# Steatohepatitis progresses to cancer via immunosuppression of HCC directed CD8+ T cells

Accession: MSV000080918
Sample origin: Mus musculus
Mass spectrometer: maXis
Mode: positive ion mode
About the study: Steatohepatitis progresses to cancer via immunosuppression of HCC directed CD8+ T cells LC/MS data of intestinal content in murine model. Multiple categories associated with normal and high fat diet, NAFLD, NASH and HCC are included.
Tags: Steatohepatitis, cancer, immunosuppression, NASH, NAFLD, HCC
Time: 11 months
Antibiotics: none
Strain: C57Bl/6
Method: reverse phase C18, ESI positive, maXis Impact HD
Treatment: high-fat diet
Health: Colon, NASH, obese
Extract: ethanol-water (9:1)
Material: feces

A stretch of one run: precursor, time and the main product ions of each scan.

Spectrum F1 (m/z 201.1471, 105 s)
> 84.0813		3
> 86.0980		100
> 87.0999		4
> 114.1062		3
> 116.0724		3
> 132.1079		3
> 133.1024		3
> 147.1132		4
> 155.9817		3
> 156.1144		9
> 158.0900		4
> 173.9869		3
> 175.1183		32
> 178.1004		3
> 179.1135		3
> 183.0988		3
> 199.1794		3
> 201.1467		44

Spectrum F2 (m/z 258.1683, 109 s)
> 86.0981		100
> 116.0717		26
> 130.0872		30
> 131.1204		20
> 138.0401		15
> 157.1076		20
> 158.0923		17
> 162.0320		16
> 164.1238		15
> 171.0786		20
> 174.0723		15
> 175.1152		26
> 197.1313		22
> 198.1100		52
> 200.1220		16
> 211.1109		36
> 213.1280		21
> 258.1682		50

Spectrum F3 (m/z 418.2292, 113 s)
> 86.0976		67
> 124.0420		20
> 170.0481		25
> 173.1280		24
> 187.1098		21
> 187.1444		62
> 188.0743		21
> 201.1265		23
> 202.0844		23
> 204.0990		42
> 217.0814		19
> 219.1325		25
> 271.1232		22
> 398.2106		22
> 399.1967		22
> 401.1989		19
> 416.2212		27
> 418.2302		100

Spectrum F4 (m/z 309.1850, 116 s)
> 86.0976		100
> 101.0725		17
> 120.0816		39
> 131.0883		16
> 158.0901		21
> 166.0896		18
> 173.1273		45
> 175.1185		22
> 176.1259		21
> 187.1465		19
> 188.1445		19
> 215.1355		24
> 216.1425		21
> 219.1073		19
> 223.1585		16
> 272.1729		18
> 307.1248		25
> 309.1835		35

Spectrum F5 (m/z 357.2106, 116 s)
> 86.0981		84
> 114.0923		32
> 147.0716		35
> 208.0623		30
> 209.0893		31
> 211.1450		31
> 215.1403		32
> 225.0868		23
> 226.1187		26
> 240.1341		26
> 242.0759		26
> 244.1286		55
> 245.1090		51
> 283.1318		26
> 339.1979		33
> 340.1936		87
> 355.1101		28
> 357.2093		100

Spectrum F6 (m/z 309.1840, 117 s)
> 86.0975		100
> 116.0708		5
> 120.0825		11
> 129.1058		6
> 155.1187		6
> 169.1347		6
> 173.1267		17
> 175.1236		22
> 187.1474		15
> 215.1402		19
> 216.1425		7
> 249.1170		6
> 252.1040		6
> 269.1225		10
> 273.1749		6
> 287.1390		10
> 304.1642		10
> 309.1826		24

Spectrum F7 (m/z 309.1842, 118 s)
> 84.0827		12
> 86.0974		100
> 120.0818		15
> 129.0644		11
> 158.0920		11
> 172.0684		9
> 173.1312		22
> 175.1175		28
> 176.1172		15
> 187.1431		27
> 191.1108		17
> 201.1261		19
> 215.1355		17
> 287.1338		10
> 289.1281		9
> 300.1805		15
> 300.6802		12
> 309.1856		44

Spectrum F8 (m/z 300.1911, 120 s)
> 86.0988		77
> 129.1020		49
> 136.0640		69
> 137.0657		42
> 141.1004		21
> 156.0774		28
> 163.0435		14
> 169.0964		19
> 171.1069		13
> 185.1604		28
> 187.1101		19
> 215.1059		15
> 229.1543		100
> 244.1625		14
> 250.1511		15
> 298.0944		23
> 298.6774		18
> 300.1885		99

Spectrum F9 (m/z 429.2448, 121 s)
> 85.0308		8
> 86.1010		8
> 136.0694		8
> 187.0661		8
> 197.0823		7
> 199.0874		10
> 211.1441		10
> 217.1181		26
> 225.0867		8
> 255.1391		10
> 288.0985		8
> 298.1444		8
> 314.1736		16
> 316.1607		12
> 317.1672		8
> 402.2013		7
> 427.2509		27
> 429.2449		100

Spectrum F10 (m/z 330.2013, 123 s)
> 86.0977		51
> 110.0763		24
> 116.0705		30
> 120.0668		20
> 127.0844		32
> 130.0869		21
> 136.0735		26
> 171.1106		22
> 199.1037		38
> 215.1383		32
> 217.1191		47
> 217.9997		23
> 229.1546		46
> 297.0130		24
> 328.0321		51
> 328.1558		22
> 328.2206		28
> 330.1990		100

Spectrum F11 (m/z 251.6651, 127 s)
> 84.0836		6
> 85.0696		6
> 86.0982		100
> 87.0967		8
> 102.0565		6
> 116.0746		7
> 120.0494		6
> 122.0244		7
> 130.0882		17
> 147.1120		29
> 153.0096		9
> 153.1005		8
> 165.1053		5
> 178.0314		6
> 196.1195		7
> 215.1399		25
> 243.1312		10
> 250.1509		8

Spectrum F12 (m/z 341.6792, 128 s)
> 86.0982		86
> 110.0718		24
> 116.0707		8
> 132.1005		11
> 197.1253		5
> 200.1405		4
> 212.0925		5
> 221.1046		4
> 252.1062		8
> 261.0991		4
> 267.1225		4
> 285.1431		6
> 306.1215		8
> 318.6878		6
> 324.1274		6
> 326.1710		5
> 334.7100		6
> 341.6805		100

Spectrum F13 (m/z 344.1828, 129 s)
> 86.0973		87
> 87.1009		9
> 110.0731		19
> 181.0946		8
> 183.1494		8
> 185.0884		13
> 228.1362		10
> 229.1528		11
> 247.1112		8
> 249.1017		10
> 319.1772		16
> 319.6810		14
> 325.1506		10
> 326.1681		10
> 337.1579		8
> 341.6800		17
> 342.1807		100
> 344.1816		23

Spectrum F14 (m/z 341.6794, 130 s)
> 86.0981		71
> 87.1020		4
> 110.0723		24
> 167.0823		3
> 171.1121		10
> 221.1055		4
> 222.1068		3
> 252.1095		3
> 253.0934		5
> 267.1075		4
> 289.0942		3
> 306.1196		6
> 310.1718		3
> 318.6765		6
> 319.1778		6
> 324.1298		10
> 324.1893		4
> 341.6796		100

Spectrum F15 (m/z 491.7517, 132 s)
> 86.0976		46
> 101.0719		37
> 110.0669		14
> 173.1286		14
> 240.1339		37
> 242.1453		22
> 255.1478		25
> 256.1351		14
> 257.1402		16
> 299.1609		14
> 342.1738		17
> 386.2043		52
> 419.7229		28
> 452.2271		21
> 462.2074		16
> 480.2189		18
> 490.2248		20
> 491.7523		100

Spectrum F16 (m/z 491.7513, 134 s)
> 86.0980		41
> 101.0728		23
> 110.0705		9
> 209.0979		8
> 212.1371		8
> 240.1336		25
> 242.1504		17
> 255.1430		21
> 258.1420		11
> 275.1712		14
> 363.1829		8
> 386.2018		46
> 387.2028		11
> 419.7273		14
> 452.2218		13
> 482.7483		13
> 483.2470		8
> 491.7513		100

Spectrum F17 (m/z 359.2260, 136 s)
> 86.0982		61
> 102.0542		35
> 110.0702		36
> 116.0719		51
> 118.0887		29
> 132.1040		35
> 147.1119		37
> 183.1078		34
> 189.1249		49
> 197.1292		31
> 211.1056		26
> 215.1361		100
> 228.1292		50
> 243.1358		44
> 339.2856		28
> 341.2177		57
> 348.1559		26
> 357.2178		28

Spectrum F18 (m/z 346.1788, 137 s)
> 86.0984		28
> 116.0702		38
> 129.1050		14
> 155.1189		25
> 157.0752		29
> 172.0742		16
> 175.1181		15
> 186.1222		55
> 201.1215		15
> 203.0865		21
> 214.1179		80
> 215.1376		100
> 227.1769		19
> 228.1320		17
> 234.1485		15
> 328.1849		23
> 344.1842		28
> 346.1807		76

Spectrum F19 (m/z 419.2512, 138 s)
> 86.0984		100
> 116.0716		47
> 142.0992		30
> 189.1256		25
> 201.1249		65
> 201.9001		27
> 202.1255		32
> 215.1392		36
> 217.1335		30
> 229.1170		43
> 282.1858		48
> 300.1846		29
> 323.1662		40
> 414.2085		27
> 417.1003		27
> 417.2173		56
> 417.7064		33
> 419.2505		88

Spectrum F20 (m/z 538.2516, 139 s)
> 129.0667		8
> 136.0749		25
> 183.1117		11
> 202.0887		16
> 229.1154		14
> 246.1217		8
> 247.1089		30
> 264.1339		17
> 274.1194		17
> 275.1042		7
> 292.1259		11
> 404.1438		13
> 421.1718		16
> 520.2363		20
> 521.2289		10
> 536.2183		7
> 536.2654		8
> 538.2499		100

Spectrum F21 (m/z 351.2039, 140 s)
> 84.0829		15
> 120.0770		13
> 123.0561		46
> 129.0693		15
> 129.0997		11
> 169.1272		12
> 185.1613		12
> 191.1180		15
> 213.1589		11
> 218.0933		18
> 229.1517		30
> 235.1485		12
> 281.0818		17
> 294.1385		12
> 314.1688		14
> 349.1817		25
> 349.2663		15
> 351.1993		100

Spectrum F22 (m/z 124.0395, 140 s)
> 122.9030		4
> 123.0508		8
> 124.0390		100
> 124.0892		14

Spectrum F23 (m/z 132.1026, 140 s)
> 80.9942		11
> 86.0972		100
> 113.9598		9

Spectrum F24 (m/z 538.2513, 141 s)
> 102.0561		16
> 136.0747		27
> 155.0812		7
> 246.1191		16
> 247.1045		16
> 247.1373		9
> 264.1382		27
> 275.1072		17
> 292.1300		30
> 302.1032		7
> 377.1519		10
> 404.1501		12
> 475.2203		8
> 498.4900		11
> 520.2493		19
> 535.2798		9
> 536.2473		9
> 538.2515		100

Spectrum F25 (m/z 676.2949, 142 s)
> 116.0725		11
> 157.0932		10
> 177.0894		11
> 185.0941		29
> 215.0719		9
> 216.1006		16
> 223.1518		10
> 227.1043		11
> 243.1117		22
> 268.1313		12
> 271.1039		12
> 316.1271		13
> 325.1561		11
> 343.1684		16
> 352.1025		9
> 361.1722		94
> 673.3232		14
> 676.2933		100

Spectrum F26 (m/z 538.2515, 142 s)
> 120.0824		16
> 136.0817		29
> 173.1271		19
> 203.0999		28
> 215.1406		24
> 229.1149		21
> 246.1249		30
> 274.1215		38
> 275.0994		18
> 292.1270		24
> 404.1394		28
> 421.1650		17
> 506.5911		15
> 507.4987		24
> 518.6937		17
> 521.2275		19
> 535.2726		32
> 538.2524		100

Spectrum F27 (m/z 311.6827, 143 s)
> 86.0971		13
> 120.0819		100
> 129.1020		14
> 130.0890		22
> 131.0842		63
> 147.1145		27
> 159.0792		14
> 176.1088		10
> 205.0958		16
> 221.1238		12
> 247.2407		11
> 249.1287		10
> 260.1985		14
> 261.1931		14
> 276.1245		13
> 302.6727		18
> 310.1407		20
> 311.6786		20

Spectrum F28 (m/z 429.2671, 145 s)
> 116.0721		100
> 120.0803		63
> 147.1144		76
> 183.1202		47
> 185.1649		73
> 207.1157		54
> 215.0990		47
> 215.1416		89
> 217.1242		58
> 252.0976		63
> 314.2072		54
> 344.1918		49
> 358.1719		45
> 360.2123		44
> 411.1837		75
> 412.1885		47
> 427.2108		76
> 427.7357		54

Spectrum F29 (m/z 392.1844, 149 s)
> 86.0991		19
> 116.0700		13
> 120.0818		21
> 166.0871		15
> 167.0930		16
> 201.1161		11
> 215.1395		17
> 228.1335		28
> 243.1305		13
> 244.1697		12
> 245.1165		34
> 249.1346		17
> 251.1170		12
> 279.1087		14
> 279.1328		19
> 373.1901		13
> 390.2146		12
> 392.1826		100

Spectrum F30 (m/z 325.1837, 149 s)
> 84.0797		27
> 86.0972		49
> 104.0571		23
> 110.0725		27
> 130.0898		21
> 136.0688		22
> 165.0705		28
> 181.0973		33
> 201.1406		24
> 211.1290		28
> 213.1241		36
> 213.1563		35
> 215.1377		81
> 227.1043		22
> 229.1532		100
> 272.1251		27
> 316.6722		30
> 323.1659		29
